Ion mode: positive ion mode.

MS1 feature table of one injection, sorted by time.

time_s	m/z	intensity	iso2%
114	234.059	1.9e4	-
114	385.084	1.0e4	-
114	721.239	6.0e3	31
114	396.069	4.1e3	-
114	473.628	3.4e3	-
114	692.077	3.4e3	-
114	337.040	3.4e3	-
114	432.104	3.1e3	-
114	318.015	2.9e3	-
114	245.058	9.7e3	-
114	246.206	9.3e3	-
114	434.210	3.0e3	-
114	148.075	2.8e3	-
115	343.045	7.8e3	-
115	462.122	6.9e3	-
115	272.021	4.8e3	-
115	665.142	4.1e3	-
115	278.105	3.2e3	-
115	323.038	8.7e3	-
115	488.109	8.0e3	-
115	175.021	3.9e3	-
115	272.017	3.9e3	-
115	168.091	3.7e3	-
115	169.536	3.2e3	-
115	691.131	3.0e3	-
115	285.083	1.8e4	-
115	136.015	5.8e3	-
115	182.532	5.3e3	-
115	386.025	3.7e3	-
115	178.542	3.4e3	-
116	191.538	6.6e3	-
116	367.149	1.9e4	-
116	238.105	3.2e3	-
116	604.173	3.0e3	-
116	275.138	1.0e4	-
116	338.071	2.8e3	-
117	236.070	8.5e3	-
117	337.071	4.6e3	-
117	158.962	5.7e3	-
117	220.023	4.0e3	-
117	195.150	3.3e3	-
117	216.194	8.7e3	-
117	276.143	5.9e3	-
117	236.999	4.0e3	-
117	241.979	3.4e3	-
117	301.073	3.2e3	-
118	285.179	6.6e3	-
118	262.083	3.8e3	-
118	112.006	3.1e3	-
118	153.057	1.1e4	-
118	135.030	1.1e4	-
118	488.235	7.3e3	-
118	159.969	5.6e3	-
118	263.596	2.9e3	-
118	189.961	2.9e3	-
118	350.119	3.8e3	-
118	195.966	3.8e3	-
119	218.974	4.3e3	-
119	173.044	3.4e3	-
119	183.548	2.8e3	-
119	255.942	8.9e3	-
119	292.118	6.7e3	-
119	367.055	5.5e3	-
119	264.121	4.4e3	-
119	218.977	4.3e3	-
119	265.076	3.2e3	-
119	147.035	2.9e3	-
119	116.052	2.7e3	-
119	169.045	5.9e3	-
119	119.035	3.0e3	-
120	301.054	5.6e3	-
120	268.117	3.7e3	-
120	255.010	2.7e3	-
120	200.127	4.2e3	-
120	246.135	1.1e4	-
121	145.005	3.3e3	-
121	147.038	3.2e3	-
121	198.939	1.8e4	-
121	273.955	1.4e4	-
121	188.919	1.4e4	-
121	318.878	1.3e4	-
121	88.021	1.2e4	-
121	141.001	1.1e4	-
121	91.053	1.1e4	-
121	100.111	1.0e4	-
121	77.038	9.2e3	-
121	231.907	9.1e3	-
121	221.093	8.9e3	-
121	428.000	4.3e3	-
121	192.938	3.8e3	-
121	122.095	3.1e3	-
121	229.139	2.8e3	-
121	216.949	2.7e3	-
121	204.888	2.7e3	-
121	141.958	1.7e4	-
121	153.041	1.1e4	-
121	291.070	7.2e3	-
121	257.975	6.7e3	-
121	342.163	3.6e3	-
121	182.984	3.4e3	-
121	339.070	3.0e3	-
121	216.086	2.9e3	-
122	324.058	9.4e3	-
122	255.170	9.3e3	-
122	185.023	8.2e3	-
122	290.945	6.9e3	-
122	307.905	3.2e3	-
122	427.221	1.9e4	-
122	245.128	1.8e4	-
122	427.730	7.7e3	-
122	248.059	7.5e3	-
122	315.677	5.7e3	-
122	151.035	5.3e3	-
122	203.034	4.7e3	-
122	236.995	4.4e3	-
122	165.046	7.4e3	-
122	79.018	5.1e3	-
122	137.970	2.9e3	-
123	298.128	7.8e3	-
123	390.214	7.2e3	-
123	202.013	5.1e3	-
123	195.961	3.8e3	-
123	111.010	3.4e3	-
123	283.165	3.3e3	-
123	280.116	1.7e4	-
123	187.097	1.5e4	-
123	273.058	1.4e4	-
123	195.150	1.1e4	-
123	274.965	3.6e3	-
123	279.910	2.7e3	-
123	137.044	9.5e3	-
124	128.019	1.6e4	-
124	220.023	4.0e3	-
124	358.694	3.5e3	-
124	320.101	2.7e3	-
124	158.961	6.6e3	-
124	321.059	3.7e3	-
124	295.129	3.4e3	-
124	255.010	3.1e3	-
124	260.149	1.5e4	-
124	160.987	1.4e4	-
124	298.042	6.4e3	-
124	321.053	3.8e3	-
125	255.942	1.1e4	-
125	134.117	6.1e3	-
125	282.903	2.8e3	-
125	218.151	7.6e3	-
125	276.143	5.4e3	-
125	236.999	4.7e3	-
125	147.035	4.2e3	-
125	405.158	6.9e3	-
125	361.171	4.0e3	-
125	340.074	3.4e3	-
125	162.007	3.3e3	-
126	302.196	1.0e4	-
126	172.956	3.0e3	-
126	172.309	8.1e3	-
126	301.550	3.2e3	-
126	261.067	1.9e4	-
126	564.132	4.9e3	-
126	331.136	4.4e3	-
126	301.542	3.8e3	-
127	258.064	1.8e4	-
127	242.100	1.4e4	-
127	150.049	6.6e3	-
127	383.028	5.5e3	-
127	181.070	4.4e3	-
127	302.625	3.9e3	-
127	495.250	3.0e3	-
127	283.647	8.5e3	-
127	129.536	6.8e3	-
127	138.541	6.0e3	-
127	306.850	4.2e3	-
127	306.511	8.4e3	-
127	170.080	5.3e3	-
127	255.006	2.9e3	-
128	154.990	6.4e3	-
128	139.018	9.3e3	-
128	218.151	7.3e3	-
128	384.116	7.0e3	-
128	145.000	3.0e3	-
128	260.149	1.3e4	-
128	112.006	3.2e3	-
129	236.073	7.2e3	-
129	390.213	3.0e3	-
129	276.143	9.4e3	-
129	272.933	7.1e3	-
130	273.955	9.3e3	-
130	203.033	4.0e3	-
130	297.091	1.1e4	-
130	236.070	7.0e3	-
130	168.025	4.3e3	-
130	157.083	3.1e3	-
131	279.089	9.5e3	-
131	218.151	8.2e3	-
131	365.147	3.8e3	-
131	187.056	3.3e3	-
131	305.519	2.8e3	-
131	307.908	2.8e3	-
131	253.154	1.3e4	-
131	528.237	4.6e3	-
131	339.066	2.9e3	-
131	128.019	1.5e4	-
131	129.979	4.5e3	-
131	267.169	4.1e3	-
131	220.023	3.5e3	-
131	145.005	3.1e3	-
132	118.122	6.8e3	-
132	89.507	3.2e3	-
132	236.995	4.9e3	-
132	304.165	2.7e3	-
132	257.975	7.0e3	-
132	126.991	5.2e3	-
132	266.033	4.9e3	-
132	225.004	1.5e4	-
132	133.521	3.3e3	-
132	122.013	3.0e3	-
133	318.155	6.7e3	-
133	405.133	3.4e3	-
133	232.154	1.9e4	-
133	593.325	3.3e3	-
133	282.903	2.8e3	-
134	128.950	1.7e4	-
134	384.185	1.6e4	-
134	630.342	8.0e3	-
134	729.406	7.8e3	-
134	256.459	7.1e3	-
134	236.999	4.7e3	-
134	274.965	3.4e3	-
134	301.073	2.7e3	-
134	373.198	2.7e3	-
134	255.942	1.3e4	-
134	472.752	6.1e3	-
134	319.162	5.7e3	-
134	356.206	4.8e3	-
134	376.202	3.6e3	-
134	213.159	3.6e3	-
134	340.219	2.8e3	-
134	430.226	2.7e3	-
134	485.356	5.9e3	-
134	472.759	5.5e3	-
134	145.000	3.2e3	-
134	272.136	3.0e3	-
135	218.151	8.4e3	-
135	218.148	7.8e3	-
135	586.336	1.9e4	-
135	480.259	9.6e3	-
135	273.951	8.8e3	-
135	420.260	7.2e3	-
135	536.800	6.2e3	-
135	605.307	3.9e3	-
135	390.211	3.5e3	-
135	561.240	3.1e3	-
136	311.067	1.3e4	-
136	403.875	8.1e3	-
136	317.147	5.5e3	-
136	303.414	3.9e3	-
136	270.191	3.8e3	-
136	282.907	3.0e3	-
136	605.818	2.9e3	-
136	476.756	1.1e4	-
136	285.124	3.8e3	-
136	101.950	3.7e3	-
136	184.002	1.2e4	-
136	476.761	1.2e4	-
136	318.176	9.1e3	-
136	70.013	5.8e3	-
136	309.698	3.4e3	-
136	330.826	3.2e3	-
136	145.005	2.9e3	-
137	367.148	1.4e4	-
137	349.138	1.0e4	-
137	181.072	1.6e4	-
137	173.928	3.2e3	-
137	484.228	3.0e3	-
137	256.954	2.8e3	-
137	167.013	1.6e4	-
137	340.684	9.6e3	-
137	272.933	7.2e3	-
137	267.169	6.6e3	-
137	366.188	5.2e3	-
137	308.195	3.8e3	-
138	239.149	7.5e3	-
138	446.261	4.9e3	-
138	220.023	3.4e3	-
138	359.658	3.4e3	-
138	255.945	1.2e4	-
138	273.955	8.7e3	-
138	201.109	3.9e3	-
138	319.161	3.3e3	-
138	345.151	1.2e4	-
138	230.138	5.9e3	-
138	353.219	3.7e3	-
138	360.018	2.8e3	-
138	289.153	1.4e4	-
138	298.096	1.1e4	-
138	136.061	4.6e3	-
139	90.526	3.1e3	-
139	276.069	4.6e3	-
139	243.181	9.7e3	-
139	346.222	8.7e3	-
139	193.520	4.7e3	-
139	675.795	3.7e3	-
139	267.019	3.5e3	-
139	276.177	3.2e3	-
139	401.248	3.1e3	-
139	179.081	3.1e3	-
140	148.112	1.3e4	-
140	373.001	1.2e4	-
140	209.164	5.7e3	-
140	689.669	5.4e3	-
140	249.059	5.0e3	-
140	272.561	4.1e3	-
140	389.988	3.1e3	-
140	122.025	3.0e3	-
140	466.106	1.8e4	-
140	189.973	1.7e4	-
140	345.091	1.4e4	-
140	341.014	1.4e4	6
140	273.071	1.3e4	-
140	141.057	1.1e4	-
140	146.342	1.1e4	-
140	545.103	1.1e4	-
140	302.081	1.1e4	-
140	651.220	1.1e4	-
140	190.848	1.1e4	-
140	469.115	9.9e3	-
140	431.153	9.8e3	20
140	140.050	9.6e3	-
140	531.085	9.0e3	-
140	458.119	8.5e3	-
140	681.180	8.4e3	-
140	568.151	7.8e3	-
140	191.629	7.7e3	-
140	252.048	7.3e3	-
140	89.039	6.6e3	-
140	463.105	6.1e3	-
140	673.192	6.0e3	-
140	583.047	5.5e3	-
140	387.064	5.2e3	-
140	249.062	5.2e3	-
140	134.059	5.1e3	-
140	680.360	5.0e3	-
140	548.070	4.4e3	-
140	379.077	4.4e3	-
140	142.540	4.3e3	-
140	707.171	3.7e3	-
140	474.094	3.6e3	-
140	305.021	3.3e3	-
140	825.085	3.2e3	-
140	915.237	3.2e3	-
140	692.181	3.1e3	-
140	515.108	3.0e3	-
140	215.557	2.9e3	-
140	451.124	2.7e3	-
140	279.092	6.9e3	-
140	395.559	5.6e3	-
140	560.161	5.6e3	-
140	635.242	5.5e3	-
140	308.023	4.5e3	-
140	300.035	3.8e3	-
140	375.031	3.3e3	-
141	311.031	4.5e3	-
141	391.009	4.4e3	-
141	357.024	4.0e3	-
141	157.076	4.0e3	-
141	184.515	3.8e3	-
141	414.910	3.1e3	-
141	487.770	3.8e3	-
142	325.519	5.4e3	-
142	237.159	4.1e3	-
142	297.175	1.0e4	-
142	310.129	4.7e3	-
143	577.262	9.3e3	-
143	215.092	5.5e3	-
143	441.332	4.7e3	-
143	299.142	2.8e3	-
143	79.018	3.7e3	-
143	198.043	3.4e3	-
143	267.169	1.5e4	-
143	375.131	1.5e4	-
143	218.974	4.9e3	-
143	331.163	4.0e3	-
143	351.730	6.7e3	-
143	274.968	3.1e3	-
144	229.136	1.1e4	-
144	272.936	8.0e3	-
144	438.259	7.3e3	-
144	292.506	6.5e3	-
144	236.070	5.3e3	-
144	236.999	4.8e3	-
144	419.895	2.8e3	-
144	413.139	8.7e3	-
144	232.930	6.9e3	-
144	195.963	3.2e3	-
144	173.928	2.8e3	-
144	136.061	2.8e3	-
144	343.201	8.6e3	-
144	346.218	8.5e3	-
145	132.101	4.0e3	-
